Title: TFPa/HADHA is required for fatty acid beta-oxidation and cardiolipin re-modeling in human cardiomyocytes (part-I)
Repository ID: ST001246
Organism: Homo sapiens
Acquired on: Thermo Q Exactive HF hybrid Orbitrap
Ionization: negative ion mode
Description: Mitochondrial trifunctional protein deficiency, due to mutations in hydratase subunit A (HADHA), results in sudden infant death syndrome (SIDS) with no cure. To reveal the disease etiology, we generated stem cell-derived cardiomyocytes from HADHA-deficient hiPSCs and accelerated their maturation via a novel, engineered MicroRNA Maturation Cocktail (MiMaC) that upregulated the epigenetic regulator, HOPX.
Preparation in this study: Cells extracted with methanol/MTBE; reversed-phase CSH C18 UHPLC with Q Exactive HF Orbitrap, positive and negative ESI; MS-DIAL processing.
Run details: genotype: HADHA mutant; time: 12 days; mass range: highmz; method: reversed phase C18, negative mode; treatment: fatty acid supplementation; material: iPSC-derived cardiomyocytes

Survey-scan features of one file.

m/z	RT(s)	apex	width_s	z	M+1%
1371.8024	260	2.1e4	2	1	62
1709.0106	261	2.6e4	2	-	-
1629.0613	261	2.2e4	3	-	-
1593.0104	261	3.7e4	3	1	119
1223.7603	261	2.9e4	6	-	-
1323.7133	261	2.1e4	2	-	-
1571.0357	262	1.6e5	3	1	88
1508.0055	262	1.4e5	3	1	90
1642.1046	262	1.3e5	3	1	43
1353.7507	262	1.2e5	2	1	75
1587.0446	262	9.9e4	3	-	-
1367.7661	262	8.1e4	2	1	84
1481.9894	262	7.8e4	3	1	87
1518.0807	262	6.3e4	2	1	93
1464.0251	262	4.7e4	2	1	69
1555.0884	262	4.4e4	2	1	132
1504.0638	262	4.0e4	2	1	89
1530.9965	262	4.0e4	3	-	-
1644.0151	262	3.1e4	1	-	-
1394.8988	262	2.6e4	2	2	210
1671.8074	262	2.3e4	2	-	-
1472.0185	262	2.3e4	2	1	59
1777.0557	262	2.1e4	1	1	64
1289.7381	262	1.0e5	2	1	38
1307.7442	262	9.5e4	2	1	83
1293.7290	262	6.4e4	2	1	81
1339.7332	262	4.0e4	2	1	49
1420.4116	262	3.1e4	1	-	-
1604.0911	262	3.1e4	2	1	77
1644.5108	262	2.7e4	1	-	-
1343.7218	262	2.5e4	1	-	-
1226.5801	262	2.3e4	1	-	-
1548.0348	262	2.2e4	1	1	67
1257.7842	262	9.2e4	3	1	75
1955.2723	262	5.2e4	1	1	122
1247.7230	262	2.9e4	1	1	66
1582.1272	262	2.6e4	2	1	97
1618.0936	262	1.8e5	3	1	34
1662.1004	262	1.6e5	4	1	62
1597.0523	262	1.2e5	2	1	93
1239.7575	262	4.6e4	5	1	63
1270.7607	262	3.1e4	3	-	-
1491.0450	262	2.8e4	2	-	-
1607.1202	262	2.7e4	3	-	-
1716.1230	263	1.1e5	2	1	42
1207.7654	263	8.9e4	3	1	65
1632.1573	263	4.1e4	1	-	-
1734.1042	263	2.2e4	1	-	-
1797.0972	263	1.1e5	6	-	-
1762.1363	264	1.4e5	2	1	136
1658.0760	264	1.4e5	3	-	-
1533.0077	264	1.8e5	8	-	-
1736.1227	264	1.6e5	4	1	101
1740.0766	264	1.4e5	3	-	-
1757.0860	264	6.8e4	3	-	-
1772.5640	265	1.3e5	3	-	-
1771.6545	265	1.2e5	3	1	118
1770.7928	265	1.0e5	3	-	-
1741.0853	266	1.0e5	4	-	-
1758.1044	266	9.5e4	2	1	39
1753.1189	266	1.5e5	4	1	20
1534.0133	267	1.1e5	9	-	-
1444.0003	267	1.5e5	6	1	104
1824.1346	267	1.4e5	2	1	79
1634.3290	267	1.3e5	2	-	-
1632.0529	267	9.8e4	5	-	-
1634.2768	267	9.2e4	2	-	-
1207.7657	267	7.2e4	4	-	-
1394.2941	267	6.1e4	2	2	121
1603.0513	267	6.0e4	2	-	-
1277.8099	268	1.6e5	4	1	70
1541.0601	268	1.3e5	6	-	-
1530.0921	268	1.3e5	3	-	-
1257.7834	268	9.1e4	5	1	56
1479.0628	268	4.3e4	4	-	-
1656.0518	268	7.2e4	3	1	97
1466.0873	268	6.3e4	2	1	84
1506.0835	268	4.1e4	4	-	-
1251.7568	268	7.5e4	4	1	76
1208.7699	268	4.1e4	4	-	-
1717.1309	268	3.5e4	2	-	-
1532.1022	268	2.7e4	2	-	-
1527.0641	269	1.8e5	3	1	89
1496.2672	269	1.5e5	3	-	-
1495.8179	269	1.0e5	3	-	-
1664.1063	269	9.8e4	7	-	-
1393.9730	269	9.3e4	4	1	78
1644.0316	269	6.3e4	4	-	-
1279.8163	269	5.8e4	4	-	-
1496.3310	269	5.4e4	3	-	-
1739.1462	269	5.0e4	3	1	52
1483.0046	269	4.9e4	6	1	79
1490.0393	269	4.4e4	5	1	72
1464.0192	269	2.8e4	3	-	-
1631.1171	269	2.7e4	2	-	-
1312.7834	269	2.6e4	3	-	-
1367.9577	269	2.5e4	3	-	-
1360.9197	269	5.6e4	4	1	107
1474.0342	269	4.8e4	5	1	78
1394.0587	269	3.2e4	3	1	128
1581.0227	270	1.0e5	3	-	-
1690.1310	270	6.3e4	4	-	-
1495.0402	270	4.6e4	2	-	-
1461.0135	270	3.9e4	5	1	101
1728.1217	270	3.9e4	4	-	-
1494.0294	270	2.6e4	2	-	-
1811.3113	270	2.6e4	2	-	-
1516.0571	270	1.3e5	8	-	-
1645.0475	270	9.8e4	5	-	-
1633.0667	270	8.3e4	6	-	-
1301.0253	270	5.5e4	3	1	102
1427.9962	270	4.9e4	4	1	102
1477.0457	270	4.8e4	4	1	89
1519.0434	270	3.9e4	4	1	61
1531.0056	270	3.6e4	3	-	-
1271.8559	270	3.2e4	3	-	-
1653.1021	270	3.1e4	3	-	-
1319.8768	270	2.2e4	2	-	-
1221.7456	270	2.2e4	3	-	-
1695.0606	270	1.1e5	6	-	-
1621.0471	270	6.8e4	3	-	-
1670.0491	271	1.4e5	3	1	113
1771.1960	271	1.2e5	2	1	76
1652.0958	271	8.9e4	5	-	-
1607.0513	271	7.7e4	3	-	-
1557.0288	271	4.5e4	4	-	-
1539.0406	271	4.5e4	1	-	-
1259.7971	271	2.6e4	8	-	-
1386.2825	271	2.4e4	3	2	85
1646.0493	271	1.8e5	5	-	-
1696.0697	271	1.6e5	6	-	-
1834.1961	271	1.5e5	3	1	89
1620.1080	271	1.5e5	6	-	-
1223.7622	271	1.4e5	5	1	84
1621.0908	271	1.3e5	1	-	-
1860.2127	271	1.3e5	2	1	93
1517.0606	271	1.2e5	5	-	-
1885.2162	271	7.7e4	2	1	105
1909.2181	271	7.5e4	2	1	94
1683.1028	271	5.5e4	4	-	-
1784.1847	271	4.9e4	2	1	120
1758.1312	271	3.9e4	2	1	85
1669.0364	271	3.9e4	2	-	-
1882.1957	271	3.7e4	2	-	-
1693.0366	271	3.4e4	3	-	-
1734.1309	271	3.4e4	2	1	121
1856.1813	271	3.3e4	2	1	109
1479.9805	271	2.7e4	2	-	-
1884.2010	271	2.5e4	2	-	-
1717.0354	271	2.3e4	3	1	148
1295.3738	271	2.3e4	3	-	-
1454.0169	271	2.2e4	1	-	-
1655.0836	271	2.1e4	2	-	-
1307.8792	272	2.1e4	3	1	55
1209.7828	272	6.9e4	2	1	93
1709.1265	272	4.5e4	3	1	121
1570.0224	272	2.5e4	1	1	144
1883.1989	272	4.1e4	2	-	-
1458.9998	272	2.8e4	4	1	99
1694.0418	272	2.8e4	3	-	-
1858.1917	272	2.5e4	3	1	69
1283.7988	272	2.2e4	4	-	-
1810.1976	272	1.3e5	3	1	93
1657.0891	272	2.5e4	2	-	-
1601.0756	272	1.3e5	7	1	45
1621.0457	272	9.8e4	4	-	-
1546.0627	272	7.4e4	3	1	97
1659.1050	272	7.0e4	4	-	-
1684.1075	272	6.8e4	3	1	85
1864.2392	272	5.1e4	3	1	79
1604.0938	272	4.3e4	3	-	-
1628.0993	272	3.7e4	5	1	63
1832.1831	272	3.7e4	3	1	118
1681.0937	272	2.7e4	5	-	-
1539.1129	272	2.5e4	2	-	-
1596.1196	272	2.5e4	1	-	-
1252.7616	272	2.2e4	5	-	-
1654.1374	273	3.2e4	2	-	-
1565.0582	273	6.6e4	4	-	-
1578.0757	273	5.8e4	3	-	-
1621.1274	273	5.1e4	2	-	-
1645.1246	273	4.6e4	6	-	-
1633.1165	273	4.0e4	2	-	-
1206.7556	273	2.4e4	4	-	-
1596.0283	273	9.5e4	4	1	111
1669.1351	273	8.5e4	3	-	-
1640.0942	273	8.0e4	4	-	-
1606.1079	273	5.3e4	4	-	-
1531.0875	273	3.2e4	3	1	46
1647.1429	273	3.0e4	2	-	-
1605.1047	273	3.0e4	3	-	-
1682.0916	273	2.6e4	4	-	-
1655.1260	273	2.6e4	2	1	79
1595.1100	274	1.2e5	6	1	36
1622.1398	274	1.1e5	2	1	87
1608.1312	274	1.0e5	2	1	82
1564.0604	274	9.8e4	4	-	-
1579.0910	274	7.4e4	3	1	94
1670.1305	274	4.8e4	3	-	-
1646.1392	274	4.2e4	2	-	-
1632.1282	274	3.7e4	3	-	-
1603.0902	274	3.3e4	4	-	-
1563.0762	274	1.3e5	3	-	-
1571.1127	274	1.2e5	3	-	-
1492.0283	274	3.1e4	1	-	-
1679.1478	274	2.8e4	2	1	71
1610.0683	274	2.7e4	2	-	-
1607.0511	274	2.7e4	1	-	-
1526.0340	274	4.2e4	2	-	-
1518.0570	275	8.7e4	2	1	73
1287.7793	275	4.6e4	2	-	-
1547.0876	275	2.8e4	1	-	-
1493.0300	275	2.5e4	1	1	76
1503.0590	275	4.5e4	1	-	-
1288.7835	275	3.2e4	3	1	51
1227.7583	275	1.0e5	3	1	68
1277.8120	275	6.2e4	3	1	77
1558.1122	275	5.5e4	2	1	116
1521.1046	275	2.5e4	1	-	-
1249.7792	275	2.4e4	2	1	53
1501.1192	275	2.1e4	3	-	-
1543.1500	275	1.9e5	2	1	88
1511.0801	275	1.4e5	1	1	90
1529.1340	275	1.3e5	1	1	80
1588.1159	275	8.3e4	2	1	83
1485.0662	275	3.5e4	1	-	-
1386.9352	275	2.5e4	3	1	102
1597.1263	275	2.3e4	1	-	-
1463.0799	276	1.7e5	6	-	-
1439.0604	276	5.1e4	3	-	-
1498.6135	276	2.9e4	2	-	-
1527.1190	276	3.5e4	3	1	101
1865.8933	276	2.7e4	2	-	-
1877.9027	276	2.6e4	3	-	-
1600.1525	276	5.5e4	2	1	83
1333.0536	276	3.2e4	5	-	-
1840.8928	276	2.9e4	1	-	-
1554.1328	276	2.9e4	2	-	-
1841.4005	276	2.7e4	2	-	-
1853.8922	276	2.7e4	1	-	-
1522.1082	276	2.5e4	2	1	104
1458.6129	276	1.4e5	4	2	197
1825.8921	276	7.0e4	5	-	-
1826.3935	276	5.0e4	5	1	51
1485.6041	276	4.8e4	3	-	-
1574.1304	276	4.0e4	2	1	60
1819.4082	276	3.6e4	4	1	64
1873.9195	276	2.7e4	4	1	73
1832.3950	276	2.7e4	2	-	-
1855.9098	276	2.4e4	5	-	-
1416.0649	276	2.4e4	3	1	65
1882.4122	276	2.2e4	2	-	-
1823.9030	276	1.7e5	4	-	-
1797.8961	276	1.1e5	4	2	213
1449.0975	276	9.0e4	5	-	-
1837.3952	276	8.4e4	5	-	-
1319.0380	276	6.4e4	5	1	90
1404.1284	276	4.8e4	5	1	92
1623.1953	276	3.6e4	5	-	-
1814.8974	276	3.5e4	2	-	-
1862.9006	276	3.5e4	3	-	-
1509.1830	276	2.9e4	5	1	52
1792.3880	276	2.7e4	4	-	-
1869.9080	276	2.4e4	2	1	82
1579.1458	276	2.3e4	2	1	76
1888.4226	276	2.1e4	2	-	-
1494.1213	277	1.3e5	4	-	-
1849.4137	277	7.4e4	5	2	139
1433.6045	277	7.2e4	4	2	167
1779.4092	277	5.3e4	4	-	-
1805.4044	277	5.2e4	4	1	55
1784.8874	277	4.2e4	4	2	198
1457.1407	277	4.1e4	3	-	-
1831.9064	277	3.8e4	5	-	-
1481.1198	277	3.7e4	4	-	-
1625.2051	277	2.5e4	4	1	39
1399.0444	277	2.3e4	4	-	-
1843.4189	277	1.3e5	4	1	46
1830.4114	277	1.2e5	4	-	-
1425.6072	277	1.0e5	4	2	134
1776.8907	277	5.2e4	3	-	-
1521.1423	277	4.0e4	3	-	-
1391.1139	277	4.0e4	4	1	61
1397.0491	277	2.9e4	4	-	-
1415.0611	277	2.4e4	3	-	-
1465.3275	277	2.3e4	3	-	-
1777.8927	278	1.1e5	3	1	76
1850.9145	278	8.6e4	4	-	-
1821.9037	278	5.8e4	4	2	201
1828.4021	278	3.4e4	4	2	212
1464.6506	278	7.6e4	3	1	73
1841.9105	278	5.8e4	4	2	223
1858.4238	278	3.8e4	3	-	-
1873.4194	278	3.5e4	4	1	66
1206.7552	278	3.3e4	4	-	-
1871.4102	278	2.9e4	4	2	167
1850.4151	278	1.2e5	5	-	-
1785.8993	278	1.2e5	4	1	65
1803.4146	278	1.1e5	4	1	69
1786.4060	278	1.0e5	4	1	46
1777.3910	278	1.0e5	3	1	99
1480.1161	278	1.0e5	4	-	-
1835.4121	278	1.0e5	4	2	117
1843.9183	278	1.0e5	4	-	-
1803.9113	278	8.9e4	4	1	91
1830.9127	278	8.6e4	3	-	-
1801.4138	278	7.2e4	4	2	210
1463.9301	278	6.6e4	3	-	-
1857.9282	278	6.2e4	3	1	48
1831.4095	278	6.1e4	4	-	-
1872.9204	278	6.0e4	3	-	-
1457.6434	278	5.7e4	4	2	115
1878.4174	278	5.5e4	4	2	171
1390.1129	278	5.3e4	3	-	-
1465.3703	278	4.9e4	4	-	-
1856.4185	278	4.4e4	4	2	134
1495.1202	278	4.3e4	4	-	-
1471.1124	278	4.0e4	5	-	-
1545.0854	278	3.3e4	1	-	-
1398.0452	278	3.0e4	6	-	-
1321.0445	278	3.0e4	5	-	-
1466.6283	278	2.7e4	3	-	-
1482.1523	278	2.6e4	1	-	-
1463.8714	278	2.6e4	3	2	203
1891.9119	278	2.1e4	3	-	-
1508.1791	278	3.0e4	5	-	-
1535.1558	278	3.0e4	4	-	-
1334.0559	279	2.8e4	5	-	-
1614.1336	279	6.0e4	4	-	-
1848.9097	279	4.8e4	4	-	-
1790.3879	279	2.4e4	1	1	123
1802.9166	279	1.3e5	4	-	-
1844.9125	279	4.4e4	4	1	56
1805.9036	279	4.3e4	4	1	39
1295.8205	279	1.2e5	3	-	-
1851.4099	279	8.0e4	6	1	61
1834.9106	279	4.8e4	4	-	-
1832.4097	279	4.3e4	3	1	48
1819.9041	279	3.9e4	4	1	44
1845.4049	279	3.6e4	4	1	56
1482.1606	279	3.5e4	2	1	89
1832.9026	279	2.9e4	3	-	-
1881.9204	279	2.9e4	4	-	-
1870.4038	279	2.7e4	2	-	-
1868.4050	279	2.6e4	2	-	-
1502.1153	279	2.5e4	3	-	-
1867.9062	279	2.5e4	2	1	99
1847.9037	279	2.4e4	2	2	138
1913.4126	279	2.3e4	2	-	-
1892.9115	279	2.2e4	1	-	-
1855.4114	279	2.2e4	6	-	-
1440.1075	279	1.6e5	5	1	113
1824.8952	279	1.3e5	5	-	-
1825.3930	279	1.1e5	5	-	-
1624.2109	279	4.7e4	4	-	-
1485.1054	279	3.7e4	1	-	-
1891.4164	279	2.7e4	3	-	-
1866.9054	279	2.6e4	3	2	117
1888.9264	279	2.1e4	4	1	113
1503.1131	280	1.8e5	5	1	109
1812.3987	280	1.6e5	5	1	45
1471.6184	280	1.1e5	5	2	183
1838.3934	280	1.0e5	2	1	53
1545.1540	280	7.6e4	2	-	-
1672.1368	280	6.1e4	3	1	99
1565.1222	280	5.9e4	2	-	-
1450.6174	280	4.8e4	2	1	134
1474.6092	280	4.4e4	2	2	106
1297.8257	280	3.6e4	3	1	41
1826.8956	280	3.6e4	5	1	80
1270.8143	280	2.5e4	3	-	-
1470.6100	280	2.4e4	2	-	-
1438.6142	280	2.4e4	1	1	142
1854.8963	280	2.3e4	2	-	-
1837.8942	280	1.0e5	6	1	79
1851.9059	280	6.3e4	6	1	77
1615.1368	280	5.8e4	4	1	76
1526.1335	280	3.5e4	2	-	-
1869.4070	280	2.2e4	4	-	-
1840.8997	280	2.2e4	2	-	-
1875.4022	280	2.1e4	2	2	127
1497.1036	280	1.5e5	2	1	107
1599.1338	280	2.8e4	5	-	-
1567.1527	280	1.2e5	2	1	46
1296.8237	280	8.5e4	3	-	-
1511.1387	280	7.9e4	3	-	-
1486.1129	280	7.2e4	3	2	165
1511.6187	280	5.5e4	1	-	-
1498.6095	280	5.3e4	2	2	260
1862.8998	280	5.2e4	2	1	94
1269.8062	280	4.0e4	3	-	-
1863.3994	280	3.9e4	4	2	125
1536.0750	280	3.4e4	2	-	-
1531.1327	280	3.4e4	2	-	-
1874.9077	280	2.3e4	2	1	112
1561.0906	281	9.8e4	2	1	122
1564.1130	281	6.4e4	2	-	-
1275.7957	281	5.4e4	3	1	68
1669.1293	281	5.3e4	2	1	106
1553.1292	281	5.1e4	2	-	-
